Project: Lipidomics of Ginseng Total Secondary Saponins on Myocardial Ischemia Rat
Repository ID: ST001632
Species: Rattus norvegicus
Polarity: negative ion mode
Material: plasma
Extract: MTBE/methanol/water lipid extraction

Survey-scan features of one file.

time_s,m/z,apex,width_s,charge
808,846.597,2.6e3,6,-
808,845.364,2.4e3,5,-
808,846.804,2.1e3,6,-
808,846.832,1.9e3,6,-
808,845.983,1.7e3,4,1
808,845.955,1.7e3,5,-
808,847.032,1.6e3,6,-
808,845.356,1.5e3,4,-
808,845.226,1.4e3,6,-
808,826.618,1.2e3,10,-
809,700.602,5.2e3,6,-
809,435.845,3.9e3,4,-
809,456.831,3.8e3,6,-
809,971.623,3.5e3,8,-
809,752.603,3.5e3,5,-
809,846.778,3.3e3,6,-
809,851.564,2.8e3,18,-
809,845.387,2.7e3,5,2
809,845.279,2.5e3,5,-
809,845.879,2.2e3,5,1
809,845.963,1.9e3,4,2
809,845.404,1.9e3,5,2
809,847.207,1.5e3,7,-
810,939.643,7.7e3,20,-
810,638.610,5.8e3,6,-
810,885.690,5.8e3,7,-
810,664.625,5.6e3,7,-
810,889.701,4.7e3,5,-
810,674.586,4.4e3,6,-
810,717.479,3.4e3,13,-
810,950.675,3.1e3,13,-
810,844.563,2.1e3,15,-
810,846.529,1.8e3,6,3
811,898.691,2.7e3,5,-
811,871.720,1.3e3,7,-
812,942.687,6.0e3,5,1
812,898.579,5.3e3,8,-
812,855.660,4.7e3,8,-
812,920.626,4.1e3,5,-
812,868.688,3.9e3,5,-
812,893.605,3.3e3,10,-
812,892.695,2.7e3,6,-
812,714.626,2.6e3,3,-
812,568.363,2.4e3,10,-
812,871.582,1.6e3,12,-
813,862.649,4.8e3,4,1
813,846.517,1.1e3,6,-
814,593.356,7.1e3,11,-
814,792.533,3.6e3,4,-
815,782.608,3.3e3,4,-
815,830.563,2.9e3,6,-
816,941.707,6.4e3,4,-
816,940.703,6.3e3,5,-
818,860.007,3.4e3,8,2
818,945.675,3.4e3,11,-
818,966.691,2.8e3,10,-
819,688.602,7.4e3,7,-
819,860.786,6.1e3,7,-
819,463.839,5.3e3,7,-
819,860.860,5.1e3,7,-
819,737.641,4.8e3,6,-
819,860.887,4.5e3,7,-
819,859.961,4.3e3,6,1
819,1011.641,4.2e3,9,-
819,859.971,3.7e3,6,2
819,860.996,3.3e3,6,-
819,860.086,3.2e3,5,2
819,859.324,3.2e3,7,1
819,859.367,3.0e3,8,2
819,860.932,3.0e3,7,-
819,860.942,2.9e3,7,-
819,860.317,2.9e3,6,2
819,859.275,2.8e3,5,-
819,860.095,2.8e3,7,3
819,860.046,2.7e3,7,2
819,859.313,2.7e3,7,-
819,860.301,2.7e3,5,3
819,860.069,2.6e3,6,3
819,826.539,2.5e3,9,-
819,861.184,2.0e3,6,-
819,859.084,2.0e3,6,3
819,859.249,1.8e3,8,-
820,903.718,6.1e3,8,1
820,860.831,5.0e3,7,-
820,859.943,4.8e3,7,2
820,860.868,4.6e3,6,-
820,853.666,3.6e3,9,-
820,859.413,3.5e3,7,2
820,860.559,3.4e3,8,3
820,860.027,3.2e3,6,2
820,857.201,3.1e3,6,-
820,859.289,3.0e3,11,1
820,859.995,2.9e3,6,2
820,859.262,2.7e3,6,1
820,861.208,2.7e3,7,3
820,859.173,2.5e3,7,3
820,859.155,2.5e3,6,3
820,859.236,2.4e3,6,1
820,859.138,2.3e3,5,3
820,861.167,2.3e3,9,2
